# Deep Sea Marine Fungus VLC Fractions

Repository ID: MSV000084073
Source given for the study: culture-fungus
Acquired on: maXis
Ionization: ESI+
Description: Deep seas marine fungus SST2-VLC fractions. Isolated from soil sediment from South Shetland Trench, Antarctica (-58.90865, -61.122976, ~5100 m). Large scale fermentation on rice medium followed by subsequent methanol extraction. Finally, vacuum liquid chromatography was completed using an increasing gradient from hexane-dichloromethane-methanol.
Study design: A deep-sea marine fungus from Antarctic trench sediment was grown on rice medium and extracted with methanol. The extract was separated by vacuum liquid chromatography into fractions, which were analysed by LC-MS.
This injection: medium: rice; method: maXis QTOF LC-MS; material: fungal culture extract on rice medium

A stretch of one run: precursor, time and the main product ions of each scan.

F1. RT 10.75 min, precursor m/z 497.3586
497.3596 = 77 / 495.3611 = 7 / 494.4710 = 10 / 493.2256 = 8 / 441.2949 = 4 / 362.9263 = 5 / 295.9730 = 8 / 294.9388 = 11 / 226.9512 = 100 / 158.9639 = 38 / 120.9867 = 20

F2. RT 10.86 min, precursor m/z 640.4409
640.4429 = 100 / 637.9664 = 3 / 316.9838 = 3 / 301.2144 = 4 / 300.9874 = 3 / 298.9728 = 6 / 295.9721 = 11 / 294.9380 = 4 / 286.9724 = 8 / 265.9623 = 6 / 256.9619 = 10 / 226.9509 = 6 / 175.0333 = 3 / 173.1533 = 8 / 162.9973 = 3 / 158.9640 = 7 / 142.9687 = 3 / 136.9609 = 7 / 135.0009 = 5 / 129.9875 = 6 / 120.9868 = 45 / 118.9717 = 3

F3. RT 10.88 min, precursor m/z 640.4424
640.4432 = 100 / 637.9664 = 2 / 429.2827 = 2 / 316.9836 = 3 / 304.9715 = 2 / 302.9460 = 3 / 300.9861 = 3 / 298.9713 = 4 / 295.9718 = 5 / 286.9731 = 5 / 265.9608 = 4 / 256.9616 = 6 / 226.9511 = 6 / 184.8883 = 2 / 173.1539 = 4 / 162.9971 = 4 / 158.9657 = 2 / 135.0028 = 2 / 129.9866 = 8 / 120.9869 = 34 / 118.9708 = 2 / 115.1115 = 3

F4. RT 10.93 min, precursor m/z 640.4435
640.4432 = 100 / 637.9671 = 3 / 434.9466 = 2 / 431.9480 = 2 / 304.9720 = 2 / 302.9447 = 2 / 300.9870 = 4 / 295.9731 = 8 / 286.9727 = 7 / 265.9616 = 5 / 256.9629 = 4 / 226.9525 = 3 / 173.1526 = 7 / 162.9969 = 4 / 158.9631 = 2 / 142.9690 = 2 / 136.9597 = 4 / 135.0017 = 4 / 129.9865 = 6 / 120.9867 = 43 / 117.0913 = 2 / 115.1107 = 5

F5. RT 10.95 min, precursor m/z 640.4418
640.4431 = 100 / 499.9366 = 3 / 431.9481 = 4 / 316.9833 = 5 / 300.9883 = 11 / 298.9720 = 4 / 296.9775 = 4 / 295.9713 = 20 / 286.9718 = 12 / 265.9624 = 8 / 256.9617 = 16 / 226.9506 = 7 / 162.9966 = 8 / 158.9634 = 4 / 136.9604 = 4 / 135.0020 = 4 / 129.9871 = 9 / 128.9527 = 6 / 121.9884 = 3 / 120.9867 = 66 / 117.0900 = 5 / 115.1115 = 3

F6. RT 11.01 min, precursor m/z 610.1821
610.1834 = 49 / 577.1259 = 6 / 400.9828 = 9 / 371.1004 = 7 / 357.0674 = 17 / 356.0701 = 35 / 355.0694 = 100 / 299.0609 = 19 / 286.9723 = 7 / 285.0089 = 17 / 281.0508 = 18 / 266.9984 = 18 / 265.9628 = 17 / 239.0947 = 18 / 226.9505 = 9 / 221.0842 = 13 / 167.0550 = 9 / 149.0446 = 19 / 147.0649 = 11 / 135.0027 = 8 / 129.9871 = 16 / 120.9869 = 40

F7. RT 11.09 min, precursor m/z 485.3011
485.3009 = 100 / 483.3597 = 20 / 483.3076 = 31 / 482.4661 = 6 / 481.3454 = 8 / 481.2620 = 8 / 441.3016 = 8 / 352.8972 = 6 / 350.8730 = 5 / 350.2639 = 6 / 286.9756 = 10 / 284.9558 = 8 / 281.9375 = 6 / 265.9635 = 10 / 226.9508 = 37 / 216.9226 = 35 / 184.8858 = 5 / 158.9640 = 11 / 148.9813 = 6 / 145.9606 = 8 / 132.9878 = 7 / 120.9868 = 36

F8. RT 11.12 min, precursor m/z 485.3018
485.3016 = 100 / 483.3615 = 27 / 483.3054 = 21 / 481.3983 = 7 / 481.3468 = 8 / 481.2596 = 5 / 448.2752 = 6 / 447.2869 = 5 / 443.3320 = 6 / 441.2950 = 10 / 413.2629 = 11 / 350.8735 = 6 / 294.9350 = 5 / 281.9377 = 7 / 265.9620 = 7 / 256.9613 = 9 / 226.9510 = 52 / 216.9226 = 56 / 158.9638 = 12 / 145.9609 = 8 / 129.9870 = 12 / 120.9869 = 23

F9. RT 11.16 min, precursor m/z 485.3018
485.3022 = 100 / 483.3619 = 11 / 483.3032 = 5 / 481.4023 = 4 / 481.3441 = 8 / 447.3419 = 3 / 447.2815 = 4 / 443.2997 = 3 / 441.2959 = 9 / 439.3955 = 3 / 413.2535 = 3 / 401.9346 = 4 / 362.9255 = 4 / 352.8978 = 4 / 311.2950 = 7 / 281.9344 = 4 / 226.9505 = 50 / 216.9230 = 17 / 184.8884 = 6 / 158.9642 = 19 / 133.0845 = 4 / 120.9865 = 9
